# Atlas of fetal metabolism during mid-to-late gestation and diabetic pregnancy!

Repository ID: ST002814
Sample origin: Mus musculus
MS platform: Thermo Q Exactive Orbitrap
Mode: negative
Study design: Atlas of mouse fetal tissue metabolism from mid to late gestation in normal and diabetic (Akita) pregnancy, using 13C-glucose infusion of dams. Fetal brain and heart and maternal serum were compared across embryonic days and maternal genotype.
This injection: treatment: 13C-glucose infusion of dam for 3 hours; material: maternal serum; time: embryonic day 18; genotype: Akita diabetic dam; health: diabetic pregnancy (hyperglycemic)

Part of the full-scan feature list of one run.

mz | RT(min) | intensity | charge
537.830 | 16.58 | 1.0e5 | -
143.990 | 16.58 | 9.7e4 | -
182.934 | 16.58 | 9.6e4 | -
866.713 | 16.58 | 9.3e4 | -
96.976 | 16.58 | 8.8e4 | -
312.764 | 16.58 | 8.3e4 | -
166.970 | 16.58 | 7.9e4 | -
158.942 | 16.58 | 7.4e4 | -
312.971 | 16.58 | 6.6e4 | -
122.982 | 16.63 | 5.5e5 | -
122.961 | 16.63 | 4.8e5 | -
389.875 | 16.63 | 4.4e5 | -
228.971 | 16.63 | 4.4e5 | -
771.739 | 16.63 | 3.8e5 | -
802.738 | 16.63 | 3.1e5 | -
182.987 | 16.63 | 3.0e5 | -
449.858 | 16.63 | 2.9e5 | -
266.928 | 16.63 | 2.7e5 | -
166.934 | 16.63 | 2.7e5 | -
601.803 | 16.63 | 2.6e5 | -
124.000 | 16.63 | 2.5e5 | -
334.916 | 16.63 | 2.4e5 | -
190.953 | 16.63 | 2.3e5 | -
162.951 | 16.63 | 2.3e5 | -
789.400 | 16.63 | 1.8e5 | -
431.866 | 16.63 | 1.8e5 | -
202.951 | 16.63 | 1.8e5 | -
166.981 | 16.63 | 1.7e5 | -
707.766 | 16.63 | 1.7e5 | -
91.637 | 16.63 | 1.6e5 | -
162.983 | 16.63 | 1.5e5 | -
897.702 | 16.63 | 1.5e5 | -
294.880 | 16.63 | 1.5e5 | -
206.983 | 16.63 | 1.4e5 | -
767.410 | 16.63 | 1.3e5 | -
84.989 | 16.63 | 1.3e5 | -
655.287 | 16.63 | 1.3e5 | -
165.013 | 16.63 | 1.3e5 | -
950.683 | 16.63 | 1.2e5 | -
983.666 | 16.63 | 1.2e5 | -
100.217 | 16.63 | 1.2e5 | -
140.971 | 16.63 | 1.2e5 | -
140.996 | 16.63 | 1.2e5 | -
122.958 | 16.63 | 1.2e5 | -
168.971 | 16.63 | 1.2e5 | -
686.274 | 16.63 | 1.1e5 | -
109.984 | 16.63 | 1.1e5 | -
294.934 | 16.63 | 9.4e4 | -
166.946 | 16.63 | 8.8e4 | -
248.996 | 16.63 | 8.7e4 | -
166.049 | 16.63 | 7.5e4 | -
724.769 | 16.63 | 7.4e4 | -
158.987 | 16.63 | 7.3e4 | -
103.411 | 16.63 | 7.1e4 | -
140.964 | 16.63 | 6.0e4 | -
112.959 | 16.63 | 5.5e4 | -
526.824 | 16.68 | 5.7e5 | -
652.786 | 16.68 | 5.6e5 | -
590.812 | 16.68 | 5.3e5 | -
293.918 | 16.68 | 4.7e5 | -
359.890 | 16.68 | 4.5e5 | -
908.703 | 16.68 | 4.3e5 | -
147.961 | 16.68 | 3.7e5 | -
738.753 | 16.68 | 3.6e5 | -
204.969 | 16.68 | 3.1e5 | -
270.941 | 16.68 | 3.0e5 | -
256.926 | 16.68 | 3.0e5 | -
303.908 | 16.68 | 2.9e5 | -
462.866 | 16.68 | 2.9e5 | -
401.075 | 16.68 | 2.8e5 | -
250.939 | 16.68 | 2.6e5 | -
399.882 | 16.68 | 2.6e5 | -
270.978 | 16.68 | 2.5e5 | -
383.887 | 16.68 | 2.3e5 | -
81.989 | 16.68 | 2.3e5 | -
400.650 | 16.68 | 2.2e5 | -
150.961 | 16.68 | 2.0e5 | -
205.965 | 16.68 | 2.0e5 | -
613.295 | 16.68 | 2.0e5 | -
568.830 | 16.68 | 2.0e5 | -
666.277 | 16.68 | 1.9e5 | -
643.794 | 16.68 | 1.8e5 | -
970.677 | 16.68 | 1.8e5 | -
376.905 | 16.68 | 1.8e5 | -
758.749 | 16.68 | 1.7e5 | -
205.005 | 16.68 | 1.7e5 | -
134.971 | 16.68 | 1.7e5 | -
855.721 | 16.68 | 1.6e5 | -
372.891 | 16.68 | 1.5e5 | -
362.890 | 16.68 | 1.4e5 | -
864.713 | 16.68 | 1.4e5 | -
416.897 | 16.68 | 1.4e5 | -
139.992 | 16.68 | 1.4e5 | -
131.966 | 16.68 | 1.4e5 | -
73.726 | 16.68 | 1.3e5 | -
719.259 | 16.68 | 1.3e5 | -
83.724 | 16.68 | 1.2e5 | -
296.918 | 16.68 | 1.1e5 | -
482.868 | 16.68 | 1.1e5 | -
271.937 | 16.68 | 1.0e5 | -
199.955 | 16.68 | 1.0e5 | -
91.636 | 16.68 | 8.6e4 | -
115.000 | 16.68 | 8.5e4 | -
290.931 | 16.68 | 8.1e4 | -
306.920 | 16.68 | 7.7e4 | -
149.977 | 16.68 | 6.0e4 | -
228.965 | 16.74 | 4.5e5 | -
167.012 | 16.74 | 3.0e5 | -
163.013 | 16.74 | 2.5e5 | -
207.027 | 16.74 | 2.2e5 | -
185.032 | 16.74 | 2.2e5 | -
310.934 | 16.74 | 2.0e5 | -
334.958 | 16.74 | 1.8e5 | -
188.924 | 16.74 | 1.7e5 | -
206.938 | 16.74 | 1.7e5 | -
489.851 | 16.74 | 1.6e5 | -
332.899 | 16.74 | 1.6e5 | -
183.024 | 16.74 | 1.5e5 | -
640.778 | 16.74 | 1.5e5 | -
580.310 | 16.74 | 1.3e5 | -
122.946 | 16.74 | 1.3e5 | -
184.996 | 16.74 | 1.3e5 | -
746.741 | 16.74 | 1.2e5 | -
366.883 | 16.74 | 1.0e5 | -
402.882 | 16.74 | 9.8e4 | -
312.852 | 16.74 | 9.6e4 | -
292.907 | 16.74 | 7.7e4 | -
734.732 | 16.79 | 5.7e5 | -
100.995 | 16.79 | 5.3e5 | -
302.889 | 16.79 | 4.4e5 | -
620.781 | 16.79 | 4.3e5 | -
946.659 | 16.79 | 3.8e5 | -
461.835 | 16.79 | 3.3e5 | -
567.799 | 16.79 | 3.2e5 | -
356.373 | 16.79 | 2.9e5 | -
668.760 | 16.79 | 2.7e5 | -
376.369 | 16.79 | 2.1e5 | -
122.972 | 16.79 | 2.1e5 | -
100.978 | 16.79 | 1.7e5 | -
122.986 | 16.79 | 1.6e5 | -
188.903 | 16.79 | 1.5e5 | -
100.990 | 16.79 | 1.3e5 | -
228.883 | 16.79 | 1.2e5 | -
293.897 | 16.85 | 4.5e5 | -
359.869 | 16.85 | 3.3e5 | -
100.988 | 16.85 | 3.2e5 | -
122.948 | 16.85 | 2.1e5 | -
478.840 | 16.85 | 1.9e5 | -
578.770 | 16.90 | 5.4e5 | -
266.912 | 16.90 | 4.7e5 | -
100.996 | 16.90 | 4.0e5 | -
253.905 | 16.90 | 3.6e5 | -
472.831 | 16.90 | 3.6e5 | -
100.958 | 16.90 | 3.1e5 | -
138.921 | 16.90 | 2.7e5 | -
181.946 | 16.90 | 1.7e5 | -
269.900 | 16.90 | 1.6e5 | -
212.957 | 16.90 | 1.4e5 | -
309.892 | 16.90 | 1.0e5 | -
570.725 | 16.95 | 5.7e5 | -
548.743 | 16.95 | 5.4e5 | -
384.814 | 16.95 | 5.1e5 | -
450.785 | 16.95 | 4.9e5 | -
344.860 | 16.95 | 4.5e5 | -
504.753 | 16.95 | 4.1e5 | -
269.879 | 16.95 | 4.0e5 | -
204.990 | 16.95 | 3.1e5 | -
366.867 | 16.95 | 2.8e5 | -
309.871 | 16.95 | 2.3e5 | -
116.923 | 16.95 | 2.1e5 | -
146.985 | 16.95 | 1.9e5 | -
550.742 | 16.95 | 1.7e5 | -
220.851 | 16.95 | 1.6e5 | -
390.848 | 16.95 | 1.2e5 | -
203.928 | 16.95 | 1.1e5 | -
163.935 | 16.95 | 1.0e5 | -
180.950 | 16.95 | 1.0e5 | -
466.759 | 17.01 | 4.9e5 | -
116.991 | 17.01 | 4.4e5 | -
564.717 | 17.01 | 4.3e5 | -
586.699 | 17.01 | 3.7e5 | -
244.930 | 17.01 | 3.4e5 | -
488.806 | 17.01 | 3.4e5 | -
116.943 | 17.01 | 2.9e5 | -
360.834 | 17.01 | 2.7e5 | -
138.956 | 17.01 | 2.7e5 | -
406.822 | 17.01 | 2.4e5 | -
284.884 | 17.01 | 2.3e5 | -
220.973 | 17.01 | 2.3e5 | -
204.942 | 17.01 | 2.2e5 | -
158.949 | 17.01 | 2.2e5 | -
138.934 | 17.01 | 2.0e5 | -
526.761 | 17.01 | 2.0e5 | -
520.727 | 17.01 | 1.9e5 | -
194.906 | 17.01 | 1.7e5 | -
182.997 | 17.01 | 1.6e5 | -
182.954 | 17.01 | 1.6e5 | -
138.898 | 17.01 | 1.5e5 | -
428.803 | 17.01 | 1.5e5 | -
72.975 | 17.01 | 1.5e5 | -
